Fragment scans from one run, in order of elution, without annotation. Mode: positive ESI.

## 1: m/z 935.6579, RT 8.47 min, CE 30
m/z (Th);Abund
155.1182;100
670.4899;91
172.1447;82
146.1654;55
313.1653;41
146.9819;39
669.4869;38
853.5664;33
794.4988;28
184.0739;23
660.6808;20
290.2264;20
207.1710;18

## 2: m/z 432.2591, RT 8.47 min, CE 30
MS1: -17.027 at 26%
m/z (Th);Abund
247.7675;100
85.9920;99
108.9061;86
58.4252;81

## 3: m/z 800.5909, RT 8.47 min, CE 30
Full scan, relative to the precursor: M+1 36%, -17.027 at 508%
m/z (Th);Abund
184.0733;100
742.5455;9
767.0045;7
152.1538;6

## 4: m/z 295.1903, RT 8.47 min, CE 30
m/z (Th);Abund
155.7255;100

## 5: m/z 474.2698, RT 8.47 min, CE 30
m/z (Th);Abund
88.1119;100
330.9529;85
81.0409;78
166.8098;78
138.9668;74
386.7742;73

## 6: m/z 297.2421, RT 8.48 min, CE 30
m/z (Th);Abund
232.8910;100
86.9439;78
143.0656;75

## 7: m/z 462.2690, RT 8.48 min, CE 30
m/z (Th);Abund
62.9362;100
339.0772;95
85.4592;89
71.7549;83
150.7491;83
112.1983;82
317.4167;82
74.9376;76
74.6466;70

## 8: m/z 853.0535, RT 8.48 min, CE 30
m/z (Th);Abund
669.4850;100
146.9816;76
670.4883;46
793.4767;23
794.4806;10
647.5032;8
648.5047;4
363.2894;3

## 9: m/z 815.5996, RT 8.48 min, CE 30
m/z (Th);Abund
184.0732;100
632.4739;32
146.9811;18
86.0964;11
756.4686;11
185.0773;10
631.4651;5
610.4846;5

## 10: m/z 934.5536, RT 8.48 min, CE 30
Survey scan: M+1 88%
m/z (Th);Abund
669.4850;100
184.0737;47
793.4825;46
146.9820;45
852.5576;38
143.9266;14

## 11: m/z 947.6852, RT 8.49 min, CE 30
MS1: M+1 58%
m/z (Th);Abund
184.0732;100
300.0145;7
301.0151;6
524.3112;6
528.3493;5
529.3505;4
302.0086;3
830.5701;3
895.3636;3

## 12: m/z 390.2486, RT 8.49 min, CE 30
m/z (Th);Abund
149.0229;100
88.4114;18
228.3096;17
101.7306;17
63.1167;16
308.6515;16
93.4072;15
202.3705;15
152.3135;14
52.9027;14
62.4948;14
59.3898;14
160.2536;14

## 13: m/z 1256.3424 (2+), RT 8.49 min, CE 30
m/z (Th);Abund
184.0732;100
669.4854;31
852.5530;22
793.4811;17
524.3188;15
670.4888;14
528.3437;9
526.3311;8
853.5600;8
830.5756;8
831.5766;8
940.0853;7
1459.4283;7
613.6427;6
601.5156;6
1574.4580;6
191.5416;6

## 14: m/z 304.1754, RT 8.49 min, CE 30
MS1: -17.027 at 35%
m/z (Th);Abund
188.5349;100
144.3209;92

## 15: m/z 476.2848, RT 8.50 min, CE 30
m/z (Th);Abund
396.8834;100
311.7217;94
87.6772;94
449.4132;93
113.2250;93
82.2606;89
115.8057;86
204.6335;85

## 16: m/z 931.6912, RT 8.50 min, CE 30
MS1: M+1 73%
m/z (Th);Abund
184.0737;100
351.8684;50
193.1349;47
379.2904;46
372.3872;46

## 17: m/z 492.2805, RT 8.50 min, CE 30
m/z (Th);Abund
65.9522;100
125.3809;85
147.5903;75
145.4582;75

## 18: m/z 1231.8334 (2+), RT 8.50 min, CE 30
m/z (Th);Abund
184.0733;100
669.4849;20
852.5369;17
528.3478;12
526.9998;10

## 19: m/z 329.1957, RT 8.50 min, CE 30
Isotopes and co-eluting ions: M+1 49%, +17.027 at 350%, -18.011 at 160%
m/z (Th);Abund
79.2684;100
59.6276;93
60.2161;89
112.0782;83
294.5624;77

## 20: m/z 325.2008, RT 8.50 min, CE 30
m/z (Th);Abund
104.0286;100
296.9182;85
195.2081;82
60.9514;82

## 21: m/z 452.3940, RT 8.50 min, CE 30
m/z (Th);Abund
280.4393;100
198.5835;88
428.5602;86
75.0566;84
103.4070;83
53.2868;81
191.0330;77
112.6648;75

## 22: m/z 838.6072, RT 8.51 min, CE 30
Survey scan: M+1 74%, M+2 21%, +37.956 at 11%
m/z (Th);Abund
184.0732;100

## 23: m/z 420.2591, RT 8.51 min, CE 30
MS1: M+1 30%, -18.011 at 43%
m/z (Th);Abund
385.3420;100
296.9568;97
54.9958;93
53.0315;89

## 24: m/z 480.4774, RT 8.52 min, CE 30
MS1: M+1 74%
m/z (Th);Abund
89.0178;100
232.8276;100
122.9601;91
279.7140;91

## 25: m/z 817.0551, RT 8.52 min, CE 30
m/z (Th);Abund
184.0732;100
146.9820;20
86.0964;12
669.4860;11
633.4836;10
185.0767;9
652.2615;5
734.4481;5
159.1887;4
598.4867;4

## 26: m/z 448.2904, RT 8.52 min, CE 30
m/z (Th);Abund
52.0419;100
114.1919;96

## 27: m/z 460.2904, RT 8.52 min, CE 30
m/z (Th);Abund
369.5296;100
79.2541;89
143.8140;86
68.2700;81
67.0955;80

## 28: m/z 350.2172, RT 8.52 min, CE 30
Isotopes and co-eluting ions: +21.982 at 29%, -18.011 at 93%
m/z (Th);Abund
116.8702;100
57.7641;98
56.2945;92
109.8178;90
93.3531;88
53.0412;83
73.4420;81

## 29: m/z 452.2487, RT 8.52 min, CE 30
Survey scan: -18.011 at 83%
m/z (Th);Abund
277.2542;100
63.5635;87
133.0851;87
88.5790;84
119.3228;83
91.4038;82
161.2599;79
62.9277;77
78.3620;74
133.5338;71

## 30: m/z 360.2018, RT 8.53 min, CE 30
m/z (Th);Abund
147.8661;100
103.0361;80
173.2821;76
194.5650;74
67.9319;73
192.7401;69

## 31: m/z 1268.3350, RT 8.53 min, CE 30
m/z (Th);Abund
669.4831;100
146.9819;52
670.4923;49
793.4740;31
184.0728;28
794.4904;27
852.5406;25
841.5989;16
243.9137;15
306.1367;14
362.0341;13

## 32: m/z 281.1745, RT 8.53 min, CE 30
m/z (Th);Abund
184.7469;100
71.9217;100
110.0821;98
260.7753;97
56.7692;97
50.7499;96

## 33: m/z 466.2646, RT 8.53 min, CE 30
m/z (Th);Abund
121.6567;100
99.0434;95
55.7001;91

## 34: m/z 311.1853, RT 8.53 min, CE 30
m/z (Th);Abund
174.9984;100
57.6631;89
194.2299;81

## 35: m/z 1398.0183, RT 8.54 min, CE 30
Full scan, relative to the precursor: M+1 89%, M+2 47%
m/z (Th);Abund
184.0730;100
830.5690;9

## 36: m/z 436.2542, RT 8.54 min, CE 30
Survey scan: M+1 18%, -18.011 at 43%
m/z (Th);Abund
149.0237;100
87.7536;49
144.4581;46
70.5841;45
108.8852;44
109.7775;43
53.7809;42
224.8427;41

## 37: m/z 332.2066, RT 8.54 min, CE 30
m/z (Th);Abund
96.7020;100
70.4247;99
204.2059;94
77.8680;93

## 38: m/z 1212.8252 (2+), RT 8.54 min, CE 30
m/z (Th);Abund
184.0730;100
1106.3744;18
2148.1082;18
464.6273;17
1224.2274;16

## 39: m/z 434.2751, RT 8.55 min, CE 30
m/z (Th);Abund
228.7398;100
86.0967;83
57.1942;83
240.6984;82
74.3555;79
117.7273;73

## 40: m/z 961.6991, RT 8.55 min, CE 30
m/z (Th);Abund
184.0727;100
797.7619;11
738.4081;10
196.9713;9

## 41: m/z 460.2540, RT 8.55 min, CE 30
m/z (Th);Abund
159.0647;100
160.6878;69
58.6016;63
51.6223;59
368.1872;58
66.3411;57
155.0330;55

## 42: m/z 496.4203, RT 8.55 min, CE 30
m/z (Th);Abund
89.0598;100
133.0859;92
113.9875;54

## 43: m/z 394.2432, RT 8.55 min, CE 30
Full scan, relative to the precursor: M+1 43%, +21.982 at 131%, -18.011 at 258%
m/z (Th);Abund
291.7024;100
76.0313;92
53.9268;89
238.2775;85

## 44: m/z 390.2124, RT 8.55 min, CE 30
m/z (Th);Abund
149.0229;100
71.0855;28
82.9447;14
307.0654;13

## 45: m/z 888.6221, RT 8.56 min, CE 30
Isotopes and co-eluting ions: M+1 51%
m/z (Th);Abund
184.0731;100
830.5672;6

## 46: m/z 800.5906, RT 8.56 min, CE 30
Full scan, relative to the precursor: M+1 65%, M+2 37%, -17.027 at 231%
m/z (Th);Abund
184.0731;100
742.5367;7
370.2329;4
632.5165;4

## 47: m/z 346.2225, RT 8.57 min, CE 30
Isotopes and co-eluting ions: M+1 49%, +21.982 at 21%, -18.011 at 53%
m/z (Th);Abund
265.8300;100
75.9075;95
113.0600;94
129.1368;79

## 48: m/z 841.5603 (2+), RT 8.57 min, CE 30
m/z (Th);Abund
184.0731;100
669.4882;18
670.4916;11
1577.0439;6
524.3184;6
852.5491;6
528.3458;6
869.5656;5
954.8123;5

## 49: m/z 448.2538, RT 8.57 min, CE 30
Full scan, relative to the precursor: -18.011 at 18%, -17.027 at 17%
m/z (Th);Abund
88.1117;100
194.0896;48
199.0055;47
351.8835;45
418.5072;45

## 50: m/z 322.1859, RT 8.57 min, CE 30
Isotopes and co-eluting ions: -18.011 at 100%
m/z (Th);Abund
71.6908;100
221.4444;93

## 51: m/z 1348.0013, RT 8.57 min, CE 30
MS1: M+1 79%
m/z (Th);Abund
184.0732;100
780.5497;10
184.0527;5
401.7282;3
678.1779;3
1016.2325;3
166.8291;3
163.0539;3

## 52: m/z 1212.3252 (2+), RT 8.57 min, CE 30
m/z (Th);Abund
184.0733;100
726.0986;20
669.4775;19
506.4623;18
1103.8038;17
207.2016;17
256.8326;16

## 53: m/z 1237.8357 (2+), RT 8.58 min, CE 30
m/z (Th);Abund
184.0741;100
852.5607;35
669.4852;34
1855.3132;33
2401.2957;26

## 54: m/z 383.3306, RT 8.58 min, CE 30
m/z (Th);Abund
383.3306;100
288.1076;30
90.0896;26
375.4339;24
207.9077;23

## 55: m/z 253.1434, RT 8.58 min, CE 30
m/z (Th);Abund
57.1047;100
53.7881;98
74.4659;93
63.5513;92
253.1423;89
188.1077;83
227.0355;83

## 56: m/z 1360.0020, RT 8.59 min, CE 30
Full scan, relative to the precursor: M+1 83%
m/z (Th);Abund
184.0731;100
185.0766;7
792.5549;7
974.6694;4

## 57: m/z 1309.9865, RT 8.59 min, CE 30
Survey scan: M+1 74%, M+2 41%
m/z (Th);Abund
184.0731;100
742.5419;9
185.0768;4
412.1222;4

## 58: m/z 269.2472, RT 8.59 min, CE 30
m/z (Th);Abund
106.2808;100
111.6113;99
60.8207;92
94.5821;81
116.9597;76

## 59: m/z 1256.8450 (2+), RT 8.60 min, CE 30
m/z (Th);Abund
184.0739;100
1761.3383;38
1534.2284;38
588.3010;35
340.0384;34
1337.1503;34
768.6150;33
470.4947;32
292.5447;31

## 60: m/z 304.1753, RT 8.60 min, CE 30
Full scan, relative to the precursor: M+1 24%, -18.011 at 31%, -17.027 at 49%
m/z (Th);Abund
251.1680;100
110.2581;93
68.8918;87
58.5570;86

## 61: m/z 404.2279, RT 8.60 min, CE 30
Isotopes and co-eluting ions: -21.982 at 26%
m/z (Th);Abund
88.1121;100
63.3708;66
141.7887;55
108.7848;54
96.3796;50
59.8447;50
109.2123;49

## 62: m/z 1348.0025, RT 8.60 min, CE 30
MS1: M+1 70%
m/z (Th);Abund
184.0732;100
185.0770;16
276.0033;6
381.8796;5

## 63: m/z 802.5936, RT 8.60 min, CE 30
m/z (Th);Abund
619.4689;100
146.9816;83
184.0730;38
743.4607;31
86.0963;24
597.4880;21
620.4750;11
619.3388;4

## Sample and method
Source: Caenorhabditis elegans
Acquired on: Thermo Orbitrap ID-X Tribrid
Time: day 1 adult
Material: whole worms (day 1 adults)
Method: positive mode lipidomics, C18
Medium: NGM plates with OP50, 51 mM NaCl
Genotype: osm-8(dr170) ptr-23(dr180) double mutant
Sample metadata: sample source: C.Elegans tissue
Project: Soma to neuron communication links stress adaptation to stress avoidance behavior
